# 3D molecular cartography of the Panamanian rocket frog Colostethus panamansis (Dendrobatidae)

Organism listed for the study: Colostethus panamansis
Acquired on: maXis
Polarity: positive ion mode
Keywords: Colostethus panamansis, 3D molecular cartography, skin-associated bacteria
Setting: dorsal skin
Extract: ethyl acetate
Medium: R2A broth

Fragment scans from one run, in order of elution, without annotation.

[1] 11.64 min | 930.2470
strong (>30%): 431.087 429.092 373.102 371.104 359.031 357.069 356.071 355.070 299.064
medium (5-30%): 358.071

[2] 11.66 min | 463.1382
strong (>30%): 300.061 299.061 225.043 223.063
medium (5-30%): 301.056 285.009 281.053 227.021 226.041 224.066

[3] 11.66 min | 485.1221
strong (>30%): 301.058 227.039 226.046
medium (5-30%): 302.053 300.066 299.068 287.003 225.051 224.066 215.099

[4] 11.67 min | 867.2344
strong (>30%): 554.006
medium (5-30%): 867.225 555.004 147.099 103.075
weak (<5%): 850.191 642.024 555.988 462.002 203.112

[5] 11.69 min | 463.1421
strong (>30%): 299.064 225.043 223.062
medium (5-30%): 301.058 300.063 285.008 281.050 227.026 226.041 211.027

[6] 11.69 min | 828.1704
strong (>30%): 826.558 825.445 554.003 330.193 273.129 213.104 185.077 169.053 140.070 119.126

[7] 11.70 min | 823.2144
strong (>30%): 554.005
medium (5-30%): 821.462 555.014 554.067 403.270 269.138 219.103 142.943 127.050 103.075

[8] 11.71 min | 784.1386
strong (>30%): 782.513 781.536 554.025 287.157 286.159 246.100 229.109 185.079 170.087 169.085

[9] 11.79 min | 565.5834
strong (>30%): 311.315 310.309 282.282
medium (5-30%): 562.391 327.342 309.329 299.308 283.283 283.259 281.299

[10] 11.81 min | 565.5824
strong (>30%): 310.310 282.278
medium (5-30%): 328.344 327.338 311.310 309.322 299.304 284.292 283.282 281.296

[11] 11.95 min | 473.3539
strong (>30%): 471.329 372.167 365.140 239.088 224.104 223.094 201.019 179.110 145.104 145.021

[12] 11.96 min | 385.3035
strong (>30%): 329.220 317.216 213.090 191.181 177.128 169.133 129.049 124.073 121.064 97.101

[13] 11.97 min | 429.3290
strong (>30%): 427.291 427.186 387.187 271.163 203.084 197.102 182.133 181.083 137.069 96.056

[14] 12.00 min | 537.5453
strong (>30%): 282.278
medium (5-30%): 299.305 299.061 283.283 281.293

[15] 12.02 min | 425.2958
strong (>30%): 423.293 423.129 407.303 343.217 281.175 177.084 174.125 171.016 143.107 112.072

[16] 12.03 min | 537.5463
strong (>30%): 282.279
medium (5-30%): 355.066 299.306 283.283 281.295
weak (<5%): 285.014

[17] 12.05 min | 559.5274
strong (>30%): 559.520
medium (5-30%): 357.066 302.063 301.057 300.062 227.039 225.046 224.068 223.064
weak (<5%): 358.058

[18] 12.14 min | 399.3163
strong (>30%): 397.332 397.286 397.188 383.194 336.226 291.166 263.153 239.168 177.092 163.074

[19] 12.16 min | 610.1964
strong (>30%): 355.069 299.059 285.007 239.095
medium (5-30%): 418.993 415.037 357.065 356.070 303.021 167.056

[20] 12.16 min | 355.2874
strong (>30%): 355.287
medium (5-30%): 312.190 279.154 251.080 138.095 137.086 135.117 125.082 123.046 103.074

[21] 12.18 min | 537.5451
strong (>30%): 282.279
medium (5-30%): 299.305 283.283 281.295
weak (<5%): 300.309

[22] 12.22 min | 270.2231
strong (>30%): 225.159
medium (5-30%): 230.151 226.159 224.128 207.143 169.088 168.102 167.122 140.104 112.082

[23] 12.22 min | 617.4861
strong (>30%): 560.518 559.518
medium (5-30%): 615.131 359.068 358.074 357.071 303.058 301.065 287.012 241.094

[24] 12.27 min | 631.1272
strong (>30%): 592.299 560.549 559.512 372.107 359.026 357.071 355.068 299.064 225.045 223.062

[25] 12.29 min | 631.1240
strong (>30%): 560.519 359.027 357.072 356.068 355.067 299.063 285.009 225.043 223.057 133.087

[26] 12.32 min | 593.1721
strong (>30%): 356.070 355.073 299.065 285.010 239.094 167.055
medium (5-30%): 357.072 310.313 303.023 149.047

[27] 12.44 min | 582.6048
strong (>30%): 283.281 282.277
medium (5-30%): 538.532 537.527 343.331 326.301 303.126 299.308 281.292 113.056

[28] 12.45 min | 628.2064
strong (>30%): 359.030 356.072 355.070 299.061 285.011 225.044 223.063
medium (5-30%): 371.101 357.067 300.064

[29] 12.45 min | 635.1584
strong (>30%): 635.150 633.154
medium (5-30%): 361.030 359.078 358.070 357.064 300.060 287.010 225.062 224.067

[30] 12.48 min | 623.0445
strong (>30%): 540.007
medium (5-30%): 559.505 558.017 477.985 475.991 455.987 415.973 393.970 373.956 331.948

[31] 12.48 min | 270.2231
strong (>30%): 225.161 168.100 140.105
medium (5-30%): 270.221 226.142 207.146 179.117 169.113 167.122 126.088

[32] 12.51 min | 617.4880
strong (>30%): 560.517 559.515
medium (5-30%): 615.140 561.529 359.065 358.068 357.071 301.060 287.004 167.054

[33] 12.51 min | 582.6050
strong (>30%): 299.309 283.280 282.279
medium (5-30%): 538.539 537.533 371.220 305.162 300.312 281.289 121.104

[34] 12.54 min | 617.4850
strong (>30%): 560.520 559.516
medium (5-30%): 615.142 561.523 540.010 359.071 358.067 357.072 301.056 240.095

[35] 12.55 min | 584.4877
strong (>30%): 282.278 281.291
medium (5-30%): 537.539 520.537 300.309 299.304 283.285 252.947 223.100 133.083

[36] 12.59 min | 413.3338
strong (>30%): 354.197 313.207 261.037 235.135 211.136 209.126 207.129 187.188 123.044 111.042

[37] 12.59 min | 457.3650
strong (>30%): 440.207 397.111 259.135 253.046 251.217 233.086 217.044 211.083 152.066 135.079

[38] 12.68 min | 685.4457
strong (>30%): 685.445
medium (5-30%): 683.602 682.294 591.285 559.524 415.057 167.057
weak (<5%): 628.271 430.107 145.101

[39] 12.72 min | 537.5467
strong (>30%): 282.279
medium (5-30%): 299.305 283.282 281.294

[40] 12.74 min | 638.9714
strong (>30%): 447.299 233.176 175.132 117.090 103.120
medium (5-30%): 637.288 545.355 389.246 177.114 116.079

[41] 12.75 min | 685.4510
strong (>30%): 611.399 609.404 560.524 559.509 553.348 552.328 496.273 441.211 223.064 149.094

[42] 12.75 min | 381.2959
strong (>30%): 379.340 336.224 291.173 263.133 236.132 234.114 225.161 179.115
medium (5-30%): 322.211 306.226

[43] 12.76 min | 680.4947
strong (>30%): 663.456 607.392 551.327 496.269 495.267
medium (5-30%): 664.450 608.387 553.348 552.340 439.197

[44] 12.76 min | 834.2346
strong (>30%): 371.104 355.070 299.061 223.063
medium (5-30%): 445.118 373.083 359.031 356.070 285.009 225.043

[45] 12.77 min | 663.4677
strong (>30%): 551.339 495.264
medium (5-30%): 661.522 607.385 552.344 496.260 440.222 440.195 439.201 168.070

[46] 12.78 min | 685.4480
strong (>30%): 682.261 609.402 560.504 559.515 552.322 497.275 355.074 330.133 285.003 165.113

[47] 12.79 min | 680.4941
strong (>30%): 663.451 607.388 552.328 551.328 496.264 495.267
medium (5-30%): 664.460 608.391 440.210 439.199

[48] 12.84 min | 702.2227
strong (>30%): 371.102 359.027 356.070 355.069 299.060 285.013 223.064
medium (5-30%): 300.059 297.090 281.052

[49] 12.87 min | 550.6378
strong (>30%): 432.249 327.200 295.103 281.099 261.149 251.130 229.047 225.048 204.065 147.120

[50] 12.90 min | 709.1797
strong (>30%): 707.168
medium (5-30%): 363.016 361.028 358.069 357.066 356.073 345.008 227.040 225.060 224.068

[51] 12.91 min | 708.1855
strong (>30%): 361.024 358.073 357.068 356.068 355.072 301.063 299.066 223.063
medium (5-30%): 360.027 300.062

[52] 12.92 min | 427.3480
strong (>30%): 382.223 381.234 331.138 255.022 252.067 221.040 183.062 149.143 123.044 107.076

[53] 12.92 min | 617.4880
strong (>30%): 560.521 559.514
medium (5-30%): 615.576 615.487 561.519
weak (<5%): 475.984 415.956 393.966 301.054 243.028

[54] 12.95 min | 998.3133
strong (>30%): 429.086 371.099 359.031 356.075 355.072 299.064 223.066
medium (5-30%): 430.092 372.104 357.067

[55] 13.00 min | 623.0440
strong (>30%): 558.016 540.010
medium (5-30%): 559.532 477.991 476.001 455.985 413.980 393.980 353.965 289.940

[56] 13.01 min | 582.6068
strong (>30%): 299.304 282.281 281.298
medium (5-30%): 579.678 564.149 538.532 305.209 283.284 267.067 97.066

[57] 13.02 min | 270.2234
strong (>30%): 226.145 225.160 168.104
medium (5-30%): 270.221 227.150 224.127 207.145 167.117 140.108 126.090

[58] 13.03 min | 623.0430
strong (>30%): 540.002 477.985 475.993 413.977
medium (5-30%): 558.015 541.014 455.992 415.972 393.971 289.936

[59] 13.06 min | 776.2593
strong (>30%): 359.029 357.070 356.070 355.070 299.063
medium (5-30%): 372.107 371.106 285.013 223.065 167.057

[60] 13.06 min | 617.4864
strong (>30%): 560.522 559.517
medium (5-30%): 615.587 287.011
weak (<5%): 615.499 539.988 444.154 250.992 242.099 184.998

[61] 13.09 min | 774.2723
strong (>30%): 359.031 355.070 299.061
medium (5-30%): 429.086 373.082 371.103 360.034 356.071 285.009 223.065

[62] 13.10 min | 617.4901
strong (>30%): 560.521 559.515
medium (5-30%): 615.576 503.288 476.001 357.064 243.016 241.095
weak (<5%): 353.952 283.111

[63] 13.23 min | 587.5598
strong (>30%): 585.552 567.231 517.440 409.229 397.101 361.038 337.124 333.270 231.999 137.066

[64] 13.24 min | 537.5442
strong (>30%): 282.278
medium (5-30%): 299.308 283.281 281.292

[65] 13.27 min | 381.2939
strong (>30%): 336.224 291.170 234.114
medium (5-30%): 379.272 336.161 322.227 279.169 237.133 236.123 178.094

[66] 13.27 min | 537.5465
strong (>30%): 282.278
medium (5-30%): 299.304 283.283 281.295
weak (<5%): 300.315

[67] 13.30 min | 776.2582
strong (>30%): 359.028 356.069 355.069 299.063 285.007 223.064
medium (5-30%): 429.083 371.100 357.066 225.043

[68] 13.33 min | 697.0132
strong (>30%): 577.317 567.202 447.300 331.214 313.200 291.218 233.176 203.126 175.132 117.093

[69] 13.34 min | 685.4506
strong (>30%): 683.622 683.562 683.519 683.358 683.299 591.302 559.506 511.179 359.030 336.095

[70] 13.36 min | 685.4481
strong (>30%): 625.308 552.323 547.313 497.261 496.278 343.211 265.121 179.102 135.122 116.991

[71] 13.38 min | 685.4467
strong (>30%): 683.442 664.496 609.405 608.400 559.522 554.338 552.329 497.281 496.267 440.209

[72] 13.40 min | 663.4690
strong (>30%): 607.380 551.338 495.265 439.202
medium (5-30%): 661.447 552.331 496.264 383.146 257.178 234.012

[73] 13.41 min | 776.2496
strong (>30%): 371.104 359.031 356.070 355.071 299.063 223.064
medium (5-30%): 429.091 373.085 300.064 285.012

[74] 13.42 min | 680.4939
strong (>30%): 663.452 608.397 607.389 551.330 495.267
medium (5-30%): 664.449 552.333 496.269 440.209 439.205

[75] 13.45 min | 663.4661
strong (>30%): 607.398 552.335 551.333 496.269 495.267
medium (5-30%): 660.549 608.384 440.203 439.207 236.940

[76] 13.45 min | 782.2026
strong (>30%): 782.195 361.026 358.067 357.070 356.074 355.067 300.070 299.061 223.066 124.088

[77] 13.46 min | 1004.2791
strong (>30%): 431.088 373.097 372.102 371.103 359.028 357.069 356.071 355.071 301.062 299.064

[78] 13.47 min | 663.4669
strong (>30%): 551.335 495.265 439.204
medium (5-30%): 663.458 661.540 607.388 552.336 496.269 383.133 337.133

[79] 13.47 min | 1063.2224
strong (>30%): 1006.243 1005.245 1004.245 1003.241
medium (5-30%): 1061.229 1061.177 1008.250 1007.242 541.108 355.073

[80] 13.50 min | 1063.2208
strong (>30%): 1006.240 1005.244 1004.244 1003.244
medium (5-30%): 1061.198 1008.232 1007.235 542.120 371.087 355.072

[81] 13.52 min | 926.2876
strong (>30%): 429.089 371.102 356.070 355.069 299.061 239.096
medium (5-30%): 534.979 359.038 225.043 167.060

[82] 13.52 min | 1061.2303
strong (>30%): 1006.241 1005.245 1004.240 1003.241 355.074
medium (5-30%): 1007.255 1007.211 371.100 299.060 167.056

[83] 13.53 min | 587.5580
strong (>30%): 587.549
medium (5-30%): 585.531 567.859
weak (<5%): 500.500 455.996 320.055 304.080 216.066 196.083 95.085

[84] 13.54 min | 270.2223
strong (>30%): 225.160
medium (5-30%): 226.158 224.124 207.147 169.089 168.101 167.115 140.107 126.092 98.058

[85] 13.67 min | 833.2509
strong (>30%): 356.075 355.071 299.061 239.091
medium (5-30%): 359.028 357.059 300.062 281.048 240.098 167.052

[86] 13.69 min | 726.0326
strong (>30%): 726.023 685.439 593.301 389.244 349.256 316.997 233.173 186.116 175.133 117.089

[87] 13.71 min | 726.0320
strong (>30%): 175.133 117.090
medium (5-30%): 726.023 686.436 685.422 294.211 291.220 215.148 186.125 176.133

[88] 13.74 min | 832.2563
strong (>30%): 355.071 299.061 239.093
medium (5-30%): 415.039 359.029 357.066 356.071 281.053 225.044 167.055

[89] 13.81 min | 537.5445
strong (>30%): 282.279
medium (5-30%): 423.118 415.027 300.300 299.306 283.280 281.298 217.103 132.985 123.043

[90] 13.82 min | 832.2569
strong (>30%): 355.071 299.063 239.094
medium (5-30%): 429.088 415.038 359.029 357.070 356.071 225.041 167.057

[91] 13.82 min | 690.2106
strong (>30%): 432.088 431.086 362.027 361.028 360.031 359.029 357.068 239.095 225.044 167.056

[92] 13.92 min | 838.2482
strong (>30%): 361.026 358.070 357.068 356.073 355.068 301.062 300.067 299.061 240.095 239.094

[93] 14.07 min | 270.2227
strong (>30%): 225.160 168.102
medium (5-30%): 230.139 226.166 226.148 207.149 169.088 167.117 140.109 126.089

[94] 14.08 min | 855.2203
strong (>30%): 853.177 361.029 360.027 359.022 357.065 356.067 355.069 299.064 226.951 216.923

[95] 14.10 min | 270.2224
strong (>30%): 225.157 207.150 168.101 167.116
medium (5-30%): 226.147 224.125 183.153 169.082 140.105 126.093

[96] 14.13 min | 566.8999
strong (>30%): 226.952 158.964
medium (5-30%): 310.308
weak (<5%): 283.280 282.281

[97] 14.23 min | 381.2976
strong (>30%): 336.226 291.169 234.111
medium (5-30%): 337.232 292.172 279.171 236.125 180.099 126.090 112.076

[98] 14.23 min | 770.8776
strong (>30%): 226.951
medium (5-30%): 430.913 362.927 158.963
weak (<5%): 498.896 294.934 227.955

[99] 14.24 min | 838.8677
strong (>30%): 362.931 226.951
medium (5-30%): 498.898 431.915 430.912 363.935 301.061 294.939 216.925 158.963

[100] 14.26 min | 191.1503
strong (>30%): 178.084 164.065 150.094 146.090 126.089
medium (5-30%): 179.134 129.099 123.085 103.118 98.097
